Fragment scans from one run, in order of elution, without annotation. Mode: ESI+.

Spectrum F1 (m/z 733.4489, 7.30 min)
140.0803 : 9;
143.1075 : 13;
151.1116 : 11;
162.0530 : 9;
167.1012 : 9;
175.1147 : 8;
184.0732 : 10;
209.1235 : 9;
219.1293 : 8;
227.1238 : 11;
230.1431 : 8;
232.1768 : 13;
235.1252 : 10;
245.1331 : 10;
249.1847 : 9;
251.1281 : 11;
265.1906 : 9;
274.1865 : 8;
275.1579 : 9;
278.2640 : 9;
292.2465 : 9;
303.1522 : 8;
304.2453 : 10;
309.1695 : 11;
337.1082 : 8;
437.2105 : 11;
459.2779 : 12;
475.3090 : 8;
503.2910 : 9;
531.3285 : 9;
545.3451 : 15;
633.3806 : 8;
730.4332 : 17;
730.4831 : 9;
731.4652 : 38;
733.4451 : 100

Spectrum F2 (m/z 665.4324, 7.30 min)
109.1028 : 21;
135.1225 : 11;
151.1420 : 10;
153.0873 : 14;
156.0739 : 12;
157.0673 : 12;
165.0544 : 11;
169.1586 : 10;
171.0851 : 12;
189.1113 : 13;
195.1376 : 10;
213.1188 : 18;
217.1536 : 10;
239.1580 : 14;
241.1635 : 13;
251.1680 : 10;
257.1158 : 11;
260.1381 : 13;
311.1786 : 11;
343.1790 : 11;
353.2445 : 14;
363.2186 : 10;
365.1466 : 12;
367.2178 : 12;
369.2323 : 10;
371.2475 : 11;
419.2433 : 11;
424.3557 : 11;
480.3358 : 11;
645.4324 : 10;
647.4553 : 17;
651.4352 : 18;
662.4716 : 14;
663.4204 : 32;
663.4772 : 35;
665.4303 : 100

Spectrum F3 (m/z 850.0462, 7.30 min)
83.0464 : 8;
165.1273 : 6;
173.1301 : 6;
183.0927 : 7;
184.1001 : 7;
195.1423 : 9;
207.1382 : 8;
227.1319 : 11;
227.1665 : 6;
237.0791 : 7;
237.2276 : 6;
249.1553 : 9;
297.9301 : 6;
307.2203 : 6;
329.1873 : 7;
351.2544 : 6;
361.2772 : 6;
417.1682 : 6;
429.2763 : 6;
454.3272 : 7;
455.2963 : 6;
494.3260 : 8;
523.9606 : 8;
549.4006 : 8;
571.3389 : 6;
589.4789 : 14;
620.3010 : 6;
675.9846 : 11;
706.4194 : 7;
807.9962 : 100;
809.0104 : 19;
831.5649 : 6;
846.5209 : 9;
847.5315 : 18;
848.5167 : 16;
850.0537 : 31

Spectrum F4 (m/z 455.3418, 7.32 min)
95.0856 : 36;
99.0440 : 9;
123.1149 : 26;
125.0471 : 12;
135.0801 : 10;
136.0859 : 13;
140.0738 : 10;
171.1022 : 10;
187.1456 : 13;
205.1065 : 12;
207.1699 : 10;
221.2230 : 9;
225.2155 : 10;
243.1199 : 9;
257.2215 : 11;
293.1436 : 11;
293.2418 : 12;
294.2865 : 12;
311.2272 : 10;
321.2333 : 11;
370.3345 : 14;
395.2838 : 10;
395.3102 : 10;
395.3719 : 29;
403.1353 : 9;
409.3287 : 9;
413.3686 : 30;
414.3882 : 19;
417.3272 : 14;
421.3747 : 12;
422.3562 : 12;
435.3077 : 19;
439.3279 : 19;
453.2623 : 18;
453.3345 : 100;
455.3448 : 91

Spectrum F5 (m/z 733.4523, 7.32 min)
107.0783 : 5;
121.1040 : 5;
165.0918 : 5;
175.1494 : 5;
176.0785 : 4;
183.1111 : 5;
189.1099 : 5;
203.1361 : 5;
209.1167 : 10;
227.1289 : 7;
265.2151 : 5;
281.1425 : 5;
285.2564 : 5;
288.2161 : 8;
309.1539 : 6;
309.1999 : 5;
325.1689 : 5;
331.1790 : 5;
333.1672 : 5;
371.2863 : 9;
399.3235 : 5;
407.2112 : 5;
427.2995 : 5;
429.2429 : 5;
432.3090 : 7;
433.2139 : 5;
437.2167 : 7;
537.3115 : 6;
545.3489 : 14;
679.4551 : 5;
720.5708 : 5;
729.4328 : 7;
730.4377 : 7;
730.4774 : 4;
731.4578 : 29;
733.4539 : 100

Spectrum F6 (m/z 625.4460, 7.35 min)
121.0673 : 26;
123.0853 : 27;
137.1265 : 31;
163.1098 : 24;
183.1203 : 26;
187.1417 : 30;
191.1092 : 29;
192.1763 : 35;
207.1754 : 31;
214.1132 : 37;
217.1224 : 37;
228.1835 : 28;
237.1599 : 37;
244.1453 : 28;
251.1349 : 46;
253.1563 : 41;
254.1246 : 27;
271.9142 : 38;
297.1840 : 30;
323.2505 : 57;
345.1424 : 38;
367.2346 : 27;
383.2999 : 31;
421.3182 : 48;
435.3190 : 24;
437.3405 : 100;
438.3360 : 26;
453.3308 : 26;
540.9948 : 27;
607.4254 : 25;
609.3018 : 25;
609.4179 : 32;
622.0295 : 48;
622.4176 : 37;
622.4424 : 36;
623.4089 : 70

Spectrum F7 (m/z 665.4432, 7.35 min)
83.0787 : 6;
109.1030 : 5;
143.0844 : 7;
143.1092 : 8;
165.0512 : 6;
167.0697 : 6;
167.1412 : 5;
183.1211 : 5;
193.0891 : 5;
193.1223 : 8;
195.1693 : 5;
227.1329 : 7;
235.1281 : 5;
256.2093 : 6;
266.1844 : 5;
267.1620 : 6;
283.2178 : 7;
293.1660 : 5;
297.2244 : 5;
310.2090 : 6;
335.1784 : 6;
357.1982 : 6;
361.2903 : 5;
365.1447 : 6;
388.2368 : 5;
397.3220 : 5;
415.3635 : 5;
475.3187 : 6;
478.3677 : 5;
493.3268 : 6;
645.4165 : 5;
647.5245 : 5;
662.4333 : 8;
662.4617 : 8;
663.4397 : 20;
665.4362 : 100

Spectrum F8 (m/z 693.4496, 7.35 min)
121.0976 : 12;
136.1181 : 16;
159.0762 : 14;
165.0907 : 12;
177.0556 : 13;
177.0961 : 14;
189.1255 : 22;
217.1327 : 14;
218.1312 : 12;
227.1256 : 34;
253.1331 : 12;
259.1313 : 14;
261.2146 : 17;
271.1632 : 14;
319.2342 : 18;
321.2205 : 12;
331.2226 : 15;
342.2324 : 12;
363.2474 : 22;
385.3046 : 14;
393.2900 : 13;
397.2274 : 13;
420.3642 : 13;
423.1981 : 12;
431.2980 : 13;
436.3290 : 19;
455.3389 : 13;
483.3789 : 18;
493.3403 : 13;
505.3459 : 27;
512.4213 : 14;
678.4583 : 15;
690.4313 : 18;
690.4625 : 12;
691.4342 : 45;
693.4541 : 100

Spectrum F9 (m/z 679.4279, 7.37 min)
121.1030 : 38;
173.1245 : 22;
175.1506 : 29;
184.0731 : 57;
185.0785 : 25;
191.1148 : 41;
192.1114 : 31;
215.1418 : 27;
229.1349 : 24;
252.1664 : 35;
261.1846 : 43;
277.2104 : 26;
281.1387 : 22;
285.1458 : 26;
359.3001 : 22;
363.2598 : 23;
365.1401 : 54;
371.1820 : 28;
383.2370 : 31;
420.2761 : 25;
439.3206 : 27;
441.3312 : 25;
449.2379 : 24;
469.2916 : 22;
492.3300 : 22;
493.3314 : 21;
507.3733 : 23;
535.3354 : 29;
563.3439 : 24;
603.3711 : 24;
661.4224 : 22;
662.4460 : 35;
663.4828 : 26;
676.4492 : 45;
677.4091 : 86;
677.4625 : 100

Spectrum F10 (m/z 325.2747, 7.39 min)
91.0533 : 8;
95.0849 : 5;
123.1200 : 23;
135.1149 : 6;
149.1339 : 12;
151.1442 : 20;
152.1538 : 16;
157.1272 : 13;
163.1452 : 31;
165.1175 : 18;
167.1438 : 11;
171.1380 : 15;
176.0866 : 16;
197.1906 : 6;
209.1164 : 7;
218.0676 : 7;
231.2084 : 10;
234.1411 : 24;
237.2179 : 16;
245.2240 : 27;
246.2320 : 11;
256.0489 : 15;
263.2366 : 91;
264.2366 : 32;
282.2827 : 13;
283.2536 : 17;
285.2758 : 22;
289.2877 : 11;
290.2843 : 12;
291.2647 : 20;
293.1874 : 13;
307.1971 : 17;
307.2514 : 11;
325.2765 : 100

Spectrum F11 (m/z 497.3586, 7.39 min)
95.0830 : 12;
97.0985 : 8;
109.1026 : 8;
111.0787 : 23;
153.0909 : 8;
153.1258 : 10;
162.1325 : 7;
179.1415 : 8;
189.1608 : 14;
191.1056 : 8;
215.1822 : 10;
221.1985 : 10;
223.2399 : 8;
227.1213 : 9;
229.1336 : 7;
239.2348 : 8;
240.1334 : 8;
241.2115 : 9;
245.1376 : 12;
247.1703 : 34;
253.1899 : 10;
255.2074 : 8;
269.2179 : 8;
279.2249 : 7;
299.1836 : 9;
305.2605 : 11;
325.2803 : 7;
377.3233 : 11;
435.3919 : 7;
459.3714 : 8;
465.3297 : 11;
477.3453 : 9;
480.3191 : 8;
495.3579 : 19;
495.3907 : 17;
497.3592 : 100

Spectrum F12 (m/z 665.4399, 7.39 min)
105.0684 : 6;
139.1474 : 6;
171.1017 : 6;
203.1395 : 6;
211.0875 : 6;
227.1718 : 5;
229.1436 : 6;
241.1904 : 5;
243.2073 : 6;
247.1362 : 6;
265.1438 : 8;
275.1696 : 8;
282.2811 : 5;
298.2604 : 7;
337.0999 : 6;
337.2295 : 6;
351.2730 : 5;
354.2704 : 8;
371.2429 : 7;
375.2191 : 5;
391.2422 : 5;
420.3444 : 6;
424.3268 : 5;
475.3311 : 7;
491.3294 : 5;
504.2954 : 6;
505.3505 : 8;
522.3480 : 5;
647.4518 : 13;
648.4491 : 6;
649.4724 : 8;
662.4681 : 6;
663.3587 : 7;
663.4104 : 9;
663.4500 : 10;
665.4432 : 100

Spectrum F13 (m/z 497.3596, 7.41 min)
95.0843 : 10;
113.0940 : 7;
122.1012 : 9;
160.1278 : 9;
161.1314 : 9;
164.1084 : 8;
169.0584 : 8;
169.0939 : 8;
173.1296 : 9;
183.1175 : 10;
187.1487 : 21;
189.1096 : 10;
191.1087 : 17;
195.0961 : 9;
195.1371 : 15;
207.1474 : 10;
211.1047 : 9;
225.0477 : 8;
225.1142 : 10;
241.1030 : 8;
245.1406 : 8;
247.1637 : 24;
249.1528 : 9;
259.1495 : 8;
283.2661 : 9;
311.2555 : 22;
357.2520 : 8;
377.3120 : 8;
437.3331 : 15;
459.3421 : 8;
479.3379 : 10;
481.3362 : 10;
494.0847 : 8;
494.3455 : 10;
495.3527 : 19;
497.3547 : 100

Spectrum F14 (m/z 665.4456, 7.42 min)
107.0864 : 18;
113.0566 : 13;
137.0980 : 16;
162.1374 : 12;
175.1435 : 12;
181.0900 : 13;
183.1052 : 14;
184.0795 : 15;
195.1405 : 15;
199.1417 : 15;
203.1011 : 13;
229.1471 : 12;
239.1710 : 15;
245.1120 : 12;
245.1394 : 12;
246.0505 : 11;
284.1870 : 14;
295.1497 : 11;
313.1918 : 13;
351.2861 : 14;
369.3199 : 12;
388.1780 : 12;
411.2586 : 13;
414.2964 : 12;
419.3243 : 12;
425.3450 : 14;
452.3158 : 13;
477.3542 : 18;
494.3235 : 11;
608.4728 : 13;
631.4637 : 12;
653.4139 : 11;
662.4515 : 14;
663.4152 : 61;
663.4705 : 31;
665.4434 : 100

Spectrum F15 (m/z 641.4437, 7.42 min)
85.0577 : 15;
107.0831 : 24;
119.0845 : 14;
127.0724 : 16;
160.1151 : 14;
177.0975 : 14;
203.1808 : 14;
213.1450 : 15;
215.1839 : 18;
223.1705 : 20;
227.1831 : 15;
229.1604 : 15;
239.1582 : 16;
241.1537 : 23;
243.1672 : 16;
251.1594 : 20;
265.2516 : 15;
269.1533 : 19;
279.2106 : 16;
281.1831 : 18;
295.2378 : 17;
327.1908 : 22;
433.3025 : 15;
435.3271 : 55;
437.3468 : 25;
445.2602 : 17;
453.3307 : 24;
456.3224 : 22;
539.3343 : 18;
621.4341 : 22;
621.4890 : 18;
623.4248 : 31;
624.4393 : 23;
639.3915 : 31;
639.4601 : 41;
641.4423 : 100

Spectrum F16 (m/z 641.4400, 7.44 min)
83.0431 : 22;
109.1015 : 29;
110.1066 : 22;
125.0971 : 19;
171.1227 : 22;
173.1285 : 30;
179.1779 : 25;
189.1131 : 22;
195.1416 : 21;
217.1537 : 24;
225.1678 : 32;
237.1507 : 28;
243.1720 : 31;
253.1595 : 24;
253.1943 : 21;
297.1877 : 20;
297.2011 : 25;
325.2514 : 26;
327.2504 : 21;
343.2399 : 21;
349.2515 : 19;
388.3278 : 21;
435.3323 : 48;
437.3380 : 20;
439.3243 : 25;
449.2960 : 20;
453.3369 : 45;
454.3446 : 36;
455.3088 : 23;
455.3480 : 38;
485.3314 : 23;
623.4254 : 50;
624.4375 : 24;
639.4227 : 65;
639.4824 : 27;
641.4440 : 100

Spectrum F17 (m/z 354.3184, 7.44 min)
93.0679 : 20;
99.0617 : 12;
103.0604 : 23;
171.1179 : 34;
223.0865 : 9;
245.2298 : 14;
266.2281 : 20;
295.2753 : 13;
299.1427 : 12;
307.2713 : 12;
314.2840 : 15;
319.3076 : 16;
329.3146 : 16;
331.3049 : 100;
332.2992 : 22;
332.3628 : 4;
335.2990 : 23;
337.3171 : 7;
340.1199 : 4;
349.2889 : 13;
349.3176 : 13;
352.2805 : 17;
354.3174 : 99

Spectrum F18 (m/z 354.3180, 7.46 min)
93.0655 : 12;
103.0569 : 19;
153.0927 : 12;
161.1296 : 16;
172.9973 : 16;
187.1297 : 14;
206.1009 : 18;
230.1374 : 9;
242.1455 : 14;
251.1331 : 20;
253.1441 : 16;
273.1212 : 13;
280.2706 : 19;
289.1366 : 20;
307.2567 : 15;
308.2639 : 13;
313.2867 : 29;
319.3026 : 11;
327.2520 : 12;
331.3018 : 100;
332.3148 : 40;
333.3017 : 25;
337.1931 : 15;
338.3341 : 4;
354.3160 : 63

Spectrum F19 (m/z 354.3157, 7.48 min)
93.0693 : 25;
119.0883 : 13;
125.0931 : 8;
205.0783 : 36;
213.1180 : 22;
241.1429 : 22;
241.2003 : 26;
251.1961 : 16;
267.2382 : 24;
279.2315 : 27;
289.2486 : 14;
295.2745 : 13;
309.2385 : 16;
310.3091 : 8;
314.2899 : 27;
329.2866 : 11;
331.3058 : 100;
332.3117 : 45;
335.2924 : 45;
336.2888 : 16;
349.3087 : 18;
352.1784 : 21;
352.2125 : 15;
354.3181 : 65

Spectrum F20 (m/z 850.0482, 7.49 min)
139.1142 : 8;
167.0880 : 7;
195.1191 : 7;
239.1470 : 7;
245.9301 : 9;
246.9298 : 6;
251.1698 : 8;
277.1351 : 8;
291.9361 : 7;
309.2041 : 12;
315.0997 : 8;
318.2063 : 7;
337.9451 : 7;
347.2191 : 7;
349.1925 : 7;
359.2477 : 9;
369.2077 : 7;
396.2558 : 7;
427.2798 : 7;
431.9550 : 8;
451.9448 : 8;
505.3568 : 11;
511.3413 : 9;
523.9506 : 8;
543.9448 : 7;
676.0197 : 9;
676.9719 : 8;
768.3817 : 7;
807.9951 : 100;
809.0078 : 25;
810.0056 : 9;
833.5877 : 8;
847.4917 : 7;
847.5410 : 23;
848.5475 : 13;
850.0505 : 57

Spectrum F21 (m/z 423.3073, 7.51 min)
127.0771 : 7;
140.1157 : 7;
141.1267 : 4;
153.1271 : 7;
166.0659 : 3;
169.0819 : 4;
177.0859 : 4;
177.1589 : 6;
182.1302 : 4;
189.1587 : 7;
191.1774 : 5;
201.1626 : 7;
235.1676 : 5;
236.1154 : 5;
243.1771 : 4;
247.2106 : 4;
251.1192 : 5;
251.1617 : 7;
255.2250 : 7;
265.1315 : 6;
287.1493 : 5;
291.1897 : 7;
293.1221 : 4;
293.2203 : 4;
312.2768 : 6;
333.1643 : 5;
357.3044 : 4;
367.2005 : 6;
377.3271 : 6;
406.2990 : 5;
407.2689 : 8;
407.3678 : 5;
421.2305 : 13;
421.3093 : 4;
421.3708 : 7;
423.3032 : 100

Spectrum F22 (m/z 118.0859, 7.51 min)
118.0872 : 100;
118.1237 : 13

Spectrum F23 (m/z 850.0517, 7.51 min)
165.0533 : 7;
197.1155 : 11;
219.1786 : 7;
225.1668 : 7;
227.1273 : 10;
257.1954 : 8;
261.1788 : 9;
267.2106 : 6;
274.2786 : 6;
283.1521 : 6;
299.9308 : 9;
309.1752 : 7;
333.2419 : 9;
359.1525 : 7;
368.2472 : 6;
397.3214 : 6;
506.3245 : 7;
515.9559 : 6;
523.3740 : 7;
541.3340 : 6;
543.9578 : 7;
552.4086 : 7;
561.3978 : 7;
563.9618 : 8;
587.4596 : 9;
627.9861 : 6;
655.9755 : 6;
675.9787 : 18;
683.4446 : 6;
795.5482 : 6;
807.9981 : 100;
809.0079 : 11;
832.5283 : 6;
847.5291 : 27;
848.5259 : 10;
850.0480 : 26

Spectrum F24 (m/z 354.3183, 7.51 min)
89.0428 : 14;
113.0749 : 5;
119.0705 : 5;
125.0898 : 7;
125.1276 : 7;
161.1375 : 9;
179.1042 : 7;
181.0292 : 9;
184.0685 : 9;
212.2263 : 12;
219.1387 : 5;
241.1950 : 5;
242.2809 : 8;
255.1765 : 6;
279.1083 : 5;
313.2926 : 14;
314.2767 : 3;
320.3102 : 7;
331.3036 : 100;
332.2956 : 21;
333.3051 : 10;
335.3013 : 9;
349.3045 : 6;
352.2713 : 8;
354.3188 : 51

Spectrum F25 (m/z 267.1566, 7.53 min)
97.1017 : 16;
99.0401 : 9;
101.0570 : 8;
109.0619 : 11;
127.1122 : 12;
189.1260 : 14;
233.2172 : 7;
241.0912 : 5;
249.1799 : 7;
267.1557 : 100

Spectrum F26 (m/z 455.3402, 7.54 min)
93.0683 : 25;
97.0643 : 37;
111.0368 : 18;
111.0784 : 20;
137.0961 : 23;
151.1098 : 21;
153.0539 : 23;
168.1106 : 25;
169.0188 : 28;
171.1186 : 17;
173.1321 : 20;
184.0729 : 19;
184.1014 : 20;
195.1004 : 25;
199.1465 : 25;
201.1586 : 19;
205.1921 : 23;
209.1796 : 16;
210.1489 : 21;
212.1285 : 19;
215.1761 : 23;
217.1899 : 15;
251.1599 : 25;
254.0691 : 15;
326.2819 : 16;
331.2596 : 25;
364.3046 : 18;
377.2968 : 19;
379.3287 : 17;
435.3546 : 16;
436.3684 : 16;
437.3594 : 30;
439.2994 : 16;
453.2950 : 17;
453.3411 : 74;
455.3446 : 100

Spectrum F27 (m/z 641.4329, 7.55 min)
151.0765 : 29;
155.1031 : 26;
171.1040 : 47;
175.1526 : 32;
183.1033 : 60;
184.1183 : 28;
189.1637 : 28;
191.1022 : 35;
195.1084 : 26;
227.1247 : 52;
230.0952 : 28;
243.2128 : 29;
257.1597 : 28;
262.1599 : 29;
277.1560 : 27;
283.2707 : 32;
292.1367 : 34;
299.2039 : 33;
311.1634 : 26;
377.3483 : 28;
391.3075 : 26;
397.3179 : 30;
415.2533 : 45;
453.3420 : 100;
454.3315 : 39;
550.4021 : 28;
620.4648 : 28;
621.4752 : 28;
622.4431 : 27;
623.4170 : 33;
624.4472 : 41;
625.4498 : 37;
638.4377 : 36;
639.4042 : 99;
639.4619 : 71;
641.4234 : 51

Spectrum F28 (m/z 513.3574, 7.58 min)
95.0385 : 12;
122.0651 : 14;
125.0983 : 12;
139.1111 : 13;
143.1072 : 19;
172.1173 : 12;
177.1256 : 19;
179.0704 : 13;
180.0970 : 13;
181.1555 : 17;
188.1251 : 14;
210.1283 : 17;
211.1407 : 13;
223.0840 : 13;
223.1288 : 12;
229.1971 : 14;
230.0852 : 15;
239.2383 : 12;
245.1364 : 14;
245.1890 : 15;
257.1379 : 22;
267.2126 : 21;
283.2645 : 21;
284.2663 : 21;
290.1875 : 15;
300.2586 : 17;
331.2172 : 17;
371.2379 : 22;
405.2543 : 11;
415.2890 : 37;
419.2372 : 11;
455.3869 : 13;
477.3410 : 12;
494.4278 : 13;
495.3968 : 16;
513.3609 : 100

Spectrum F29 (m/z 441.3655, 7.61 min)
83.0441 : 36;
93.0717 : 28;
95.0498 : 29;
107.0841 : 35;
109.0635 : 32;
133.0933 : 30;
149.1337 : 65;
151.1061 : 27;
161.1315 : 54;
163.1388 : 29;
169.0809 : 61;
171.1095 : 47;
175.1464 : 67;
187.0956 : 41;
189.1673 : 44;
191.1797 : 30;
192.1870 : 28;
197.1166 : 30;
203.1814 : 54;
205.1968 : 47;
211.1642 : 28;
236.1812 : 32;
243.2111 : 68;
253.2120 : 34;
272.2506 : 28;
275.2455 : 33;
299.2797 : 35;
360.0716 : 34;
385.2881 : 29;
398.3352 : 31;
405.3447 : 66;
423.2835 : 30;
423.3582 : 95;
424.3549 : 58;
439.3168 : 44;
441.3702 : 100

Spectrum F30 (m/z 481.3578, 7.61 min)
91.0537 : 6;
92.0550 : 6;
99.0439 : 18;
100.0485 : 5;
109.0989 : 8;
125.0563 : 7;
138.1335 : 8;
147.0864 : 7;
150.0706 : 7;
161.0901 : 8;
169.0498 : 7;
179.1087 : 8;
181.1551 : 7;
191.1036 : 13;
209.1199 : 5;
217.1519 : 5;
218.1905 : 9;
219.1386 : 5;
223.0921 : 8;
227.1435 : 7;
297.1656 : 6;
299.0586 : 6;
335.2876 : 5;
359.2771 : 6;
369.2702 : 5;
402.3408 : 5;
411.2918 : 11;
419.2741 : 6;
421.2494 : 6;
425.3593 : 7;
442.3698 : 6;
447.3457 : 6;
462.3745 : 6;
465.3334 : 10;
479.3478 : 30;
481.3621 : 100

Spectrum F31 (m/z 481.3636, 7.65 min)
91.0503 : 5;
96.0544 : 6;
115.0767 : 6;
121.0613 : 5;
127.0740 : 6;
136.0841 : 6;
149.0936 : 6;
163.1091 : 5;
179.1071 : 5;
181.0880 : 9;
205.1209 : 5;
207.1020 : 5;
209.1186 : 6;
217.1962 : 5;
223.0955 : 4;
225.1127 : 8;
229.1368 : 4;
235.2395 : 4;
237.1109 : 4;
257.0797 : 6;
269.2173 : 4;
291.1996 : 6;
292.1950 : 5;
313.2740 : 4;
321.3088 : 7;
337.1020 : 4;
366.1977 : 5;
409.3468 : 4;
447.3552 : 5;
462.3577 : 5;
463.3502 : 5;
464.3185 : 5;
465.3714 : 13;
479.2887 : 6;
479.3517 : 22;
481.3626 : 100

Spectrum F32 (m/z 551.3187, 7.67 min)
93.0734 : 3;
95.0460 : 3;
139.1144 : 4;
177.1308 : 3;
197.0787 : 3;
203.1030 : 2;
206.0517 : 3;
223.0604 : 3;
237.1554 : 2;
239.2304 : 3;
241.1031 : 3;
255.2348 : 2;
266.9954 : 3;
279.2265 : 3;
294.2119 : 3;
295.1479 : 2;
299.0523 : 3;
321.2754 : 3;
327.2872 : 2;
349.2720 : 3;
361.2589 : 3;
371.1062 : 5;
397.2997 : 3;
411.3084 : 3;
449.2456 : 7;
450.2601 : 3;
452.2692 : 3;
477.2400 : 4;
495.1848 : 3;
501.1708 : 3;
505.2978 : 3;
527.9920 : 4;
549.3340 : 7;
549.3923 : 8;
549.4370 : 6;
551.3160 : 100

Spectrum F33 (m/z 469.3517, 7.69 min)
111.0790 : 15;
141.0570 : 12;
151.0797 : 7;
154.0970 : 6;
158.0869 : 11;
159.0977 : 7;
162.0994 : 7;
165.1261 : 10;
169.0841 : 7;
172.1028 : 6;
175.1091 : 10;
179.1723 : 8;
191.1777 : 14;
192.1120 : 8;
195.1334 : 8;
199.1416 : 6;
208.2156 : 6;
213.1169 : 6;
227.1514 : 7;
240.2361 : 9;
267.1756 : 6;
275.1547 : 8;
293.1867 : 8;
295.2101 : 9;
304.1495 : 8;
315.2411 : 7;
323.3072 : 8;
406.3162 : 6;
414.3742 : 6;
425.3429 : 7;
434.3623 : 15;
452.3410 : 8;
453.3276 : 7;
466.2244 : 6;
467.3328 : 22;
469.3481 : 100

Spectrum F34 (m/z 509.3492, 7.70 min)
125.0982 : 16;
133.1028 : 11;
147.1142 : 8;
159.0788 : 9;
159.1150 : 15;
163.1114 : 14;
167.1059 : 16;
173.1259 : 12;
175.1416 : 10;
177.1606 : 15;
183.1040 : 22;
187.1467 : 13;
193.1206 : 12;
198.1333 : 9;
201.1677 : 10;
207.0584 : 9;
211.1419 : 8;
215.1403 : 8;
215.1788 : 12;
223.1407 : 8;
227.1256 : 9;
269.2080 : 11;
277.2160 : 8;
287.2375 : 9;
291.2347 : 11;
299.2535 : 9;
313.2086 : 8;
347.2590 : 9;
449.3401 : 38;
450.3396 : 17;
451.3428 : 9;
491.3730 : 8;
506.3386 : 13;
506.4000 : 8;
507.3590 : 46;
509.3424 : 100

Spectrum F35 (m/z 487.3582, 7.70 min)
87.0410 : 19;
110.1058 : 38;
123.0804 : 18;
130.0555 : 22;
157.0965 : 29;
175.1146 : 25;
175.1473 : 22;
177.1674 : 19;
179.1031 : 22;
181.1639 : 24;
191.0747 : 21;
208.1286 : 22;
213.1123 : 43;
213.1651 : 19;
214.1607 : 19;
231.1233 : 42;
232.1260 : 45;
235.1236 : 18;
235.1627 : 18;
278.2652 : 21;
295.1695 : 19;
301.1809 : 17;
302.2221 : 20;
313.2671 : 38;
314.2762 : 25;
315.2271 : 19;
343.2492 : 62;
379.3440 : 21;
425.3297 : 18;
449.3728 : 18;
457.2541 : 22;
457.3994 : 18;
469.3495 : 83;
470.3644 : 54;
473.3553 : 26;
485.3497 : 100

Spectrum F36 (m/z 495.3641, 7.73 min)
83.0778 : 10;
85.0628 : 14;
91.0547 : 13;
95.0481 : 10;
125.1349 : 14;
135.1189 : 10;
137.0950 : 11;
151.1098 : 9;
171.1130 : 9;
175.1155 : 9;
175.1475 : 11;
181.1242 : 15;
187.1003 : 9;
193.0824 : 14;
193.1185 : 10;
195.0922 : 12;
202.1237 : 10;
207.2144 : 10;
209.1112 : 9;
209.1542 : 19;
209.1877 : 9;
213.1650 : 12;
237.1593 : 11;
239.0889 : 17;
287.1920 : 9;
297.2551 : 9;
319.0691 : 9;
324.2631 : 10;
327.2578 : 9;
355.3189 : 10;
437.3572 : 9;
457.3409 : 13;
465.3357 : 11;
475.3726 : 9;
493.3474 : 51;
495.3648 : 100

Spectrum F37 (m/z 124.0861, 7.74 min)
123.0921 : 8;
124.0871 : 100

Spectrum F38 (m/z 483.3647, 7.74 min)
81.0659 : 3;
97.0993 : 3;
99.0432 : 4;
109.0987 : 3;
111.0435 : 4;
120.0863 : 3;
125.0573 : 3;
129.0537 : 3;
135.0762 : 3;
137.0964 : 4;
137.1309 : 4;
151.1185 : 4;
153.0541 : 3;
189.1066 : 6;
191.1102 : 6;
192.0916 : 3;
201.0667 : 3;
209.1178 : 7;
215.1763 : 4;
225.1109 : 3;
227.1299 : 5;
233.1558 : 3;
239.2362 : 8;
247.1436 : 3;
247.1684 : 4;
343.2965 : 3;
397.3121 : 3;
401.2839 : 4;
405.3534 : 5;
423.3892 : 4;
425.3411 : 6;
449.3425 : 6;
465.3568 : 4;
467.3721 : 4;
481.3623 : 74;
483.3683 : 100

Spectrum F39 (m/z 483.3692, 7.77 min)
97.1038 : 2;
107.0849 : 7;
109.0581 : 2;
125.0951 : 4;
135.0839 : 2;
153.0894 : 2;
159.0421 : 2;
159.0998 : 3;
159.1163 : 2;
163.1437 : 2;
167.1093 : 3;
171.1004 : 3;
179.1015 : 2;
189.1095 : 8;
190.1211 : 2;
197.1006 : 2;
203.1243 : 2;
207.1020 : 2;
223.2344 : 2;
227.1248 : 6;
237.1091 : 2;
239.2382 : 2;
241.1929 : 2;
245.1413 : 2;
268.2664 : 2;
307.2964 : 2;
314.2674 : 2;
325.2701 : 3;
329.2457 : 2;
397.3039 : 3;
425.3422 : 3;
445.3698 : 2;
467.3676 : 2;
481.2387 : 2;
481.3632 : 47;
483.3703 : 100

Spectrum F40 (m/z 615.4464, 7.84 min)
125.0980 : 17;
138.0992 : 9;
159.1083 : 13;
190.1174 : 14;
203.1430 : 8;
217.1950 : 8;
221.1977 : 9;
227.0886 : 9;
227.1332 : 49;
237.1505 : 8;
239.2391 : 8;
245.1433 : 24;
262.2092 : 11;
275.1876 : 9;
279.1953 : 15;
286.2457 : 18;
287.2465 : 9;
289.1713 : 9;
292.1488 : 9;
297.2279 : 13;
317.1844 : 32;
318.1737 : 14;
319.1826 : 26;
369.2245 : 28;
387.2356 : 15;
388.2335 : 14;
421.3159 : 9;
421.3634 : 9;
427.3548 : 100;
428.3601 : 23;
437.3454 : 13;
455.3436 : 8;
595.4350 : 14;
597.4434 : 17;
613.3954 : 26;
613.4250 : 34

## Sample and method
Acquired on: maXis
Run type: blank
Dataset: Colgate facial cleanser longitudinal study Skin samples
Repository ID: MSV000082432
